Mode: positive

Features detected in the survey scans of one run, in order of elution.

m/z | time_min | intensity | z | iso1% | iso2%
145.932 | 0.08 | 3.1e1 | - | - | -
154.999 | 0.08 | 2.2e1 | - | - | -
143.959 | 0.08 | 3.0e1 | - | - | -
186.961 | 0.12 | 2.7e1 | - | - | -
111.018 | 0.13 | 9.1e0 | - | - | -
155.002 | 0.14 | 2.5e1 | - | - | -
130.969 | 0.14 | 4.7e1 | - | - | -
118.943 | 0.14 | 1.3e1 | - | - | -
185.987 | 0.19 | 1.2e1 | - | - | -
241.883 | 0.20 | 1.3e1 | - | - | -
139.963 | 0.21 | 1.9e1 | - | - | -
139.958 | 0.22 | 1.4e1 | - | - | -
258.889 | 0.25 | 1.2e1 | - | - | -
130.965 | 0.26 | 3.9e1 | - | - | -
128.950 | 0.28 | 3.2e1 | - | - | -
185.983 | 0.29 | 1.7e1 | - | - | -
118.944 | 0.30 | 1.5e1 | - | - | -
186.950 | 0.30 | 2.7e1 | - | - | -
128.953 | 0.31 | 4.1e1 | - | - | -
303.886 | 0.35 | 1.0e1 | - | - | -
135.943 | 0.36 | 2.2e1 | - | - | -
139.965 | 0.36 | 2.0e1 | - | - | -
135.947 | 0.39 | 2.1e1 | - | - | -
128.950 | 0.42 | 4.0e1 | - | - | -
186.957 | 0.44 | 2.9e1 | - | - | -
117.937 | 0.45 | 2.7e1 | - | - | -
241.884 | 0.45 | 2.0e1 | - | - | -
142.960 | 0.46 | 2.0e1 | - | - | -
155.000 | 0.49 | 2.0e1 | - | - | -
258.887 | 0.50 | 1.5e1 | - | - | -
114.970 | 0.50 | 1.1e1 | - | - | -
118.942 | 0.51 | 1.8e1 | - | - | -
115.961 | 0.51 | 9.1e0 | - | - | -
143.957 | 0.52 | 2.9e1 | - | - | -
135.940 | 0.52 | 1.9e1 | - | - | -
102.092 | 0.54 | 2.3e1 | - | - | -
117.940 | 0.55 | 2.8e1 | - | - | -
112.953 | 0.55 | 1.1e1 | - | - | -
111.026 | 0.57 | 9.7e0 | - | - | -
186.961 | 0.57 | 2.3e1 | - | - | -
130.964 | 0.59 | 3.4e1 | - | - | -
130.968 | 0.62 | 3.4e1 | - | - | -
145.931 | 0.63 | 2.8e1 | - | - | -
128.954 | 0.64 | 3.2e1 | - | - | -
107.947 | 0.64 | 1.3e1 | - | - | -
129.141 | 0.68 | 1.8e1 | - | - | -
117.939 | 0.68 | 3.2e1 | - | - | -
113.013 | 0.69 | 2.2e1 | - | - | -
442.868 | 0.70 | 5.8e1 | - | - | -
147.048 | 0.70 | 4.4e1 | - | - | -
100.027 | 0.71 | 5.8e1 | - | - | -
556.854 | 0.71 | 5.8e1 | - | - | -
613.869 | 0.71 | 5.6e1 | - | - | -
263.937 | 0.71 | 5.0e1 | - | - | -
446.823 | 0.71 | 4.8e1 | - | - | -
113.966 | 0.71 | 4.5e1 | - | - | -
127.023 | 0.71 | 4.5e1 | - | - | -
482.855 | 0.71 | 4.4e1 | - | - | -
327.897 | 0.71 | 3.6e1 | - | - | -
481.852 | 0.71 | 3.4e1 | - | - | -
152.038 | 0.71 | 2.9e1 | - | - | -
899.788 | 0.71 | 2.5e1 | - | - | -
512.813 | 0.71 | 2.1e1 | - | - | -
929.758 | 0.71 | 1.8e1 | - | - | -
256.937 | 0.72 | 5.6e1 | - | - | -
245.014 | 0.72 | 5.3e1 | - | - | -
614.864 | 0.72 | 5.1e1 | - | - | -
298.939 | 0.72 | 3.8e1 | - | - | -
242.000 | 0.72 | 3.7e1 | - | - | -
110.263 | 0.72 | 3.7e1 | - | - | -
233.921 | 0.72 | 3.0e1 | - | - | -
387.877 | 0.72 | 2.7e1 | - | - | -
582.886 | 0.72 | 2.6e1 | - | - | -
224.904 | 0.72 | 2.5e1 | - | - | -
540.867 | 0.72 | 1.7e1 | - | - | -
636.825 | 0.72 | 1.5e1 | - | - | -
356.933 | 0.72 | 1.5e1 | - | - | -
244.018 | 0.73 | 5.8e1 | - | - | -
610.884 | 0.73 | 5.0e1 | - | - | -
301.895 | 0.73 | 4.9e1 | - | - | -
452.896 | 0.73 | 4.2e1 | - | - | -
147.052 | 0.73 | 4.1e1 | - | - | -
245.864 | 0.73 | 4.0e1 | - | - | -
529.872 | 0.73 | 3.8e1 | - | - | -
330.857 | 0.73 | 3.7e1 | - | - | -
105.003 | 0.73 | 3.7e1 | - | - | -
712.787 | 0.73 | 3.3e1 | - | - | -
285.894 | 0.73 | 3.1e1 | - | - | -
265.933 | 0.73 | 2.5e1 | - | - | -
145.945 | 0.73 | 2.4e1 | - | - | -
302.894 | 0.73 | 2.3e1 | - | - | -
367.871 | 0.73 | 2.0e1 | - | - | -
468.919 | 0.73 | 1.8e1 | - | - | -
637.830 | 0.73 | 1.3e1 | - | - | -
273.968 | 0.74 | 4.8e1 | - | - | -
498.899 | 0.74 | 4.8e1 | - | - | -
153.033 | 0.74 | 2.3e1 | - | - | -
474.813 | 0.76 | 5.8e1 | - | - | -
276.873 | 0.77 | 5.7e1 | - | - | -
358.835 | 0.79 | 5.4e1 | - | - | -
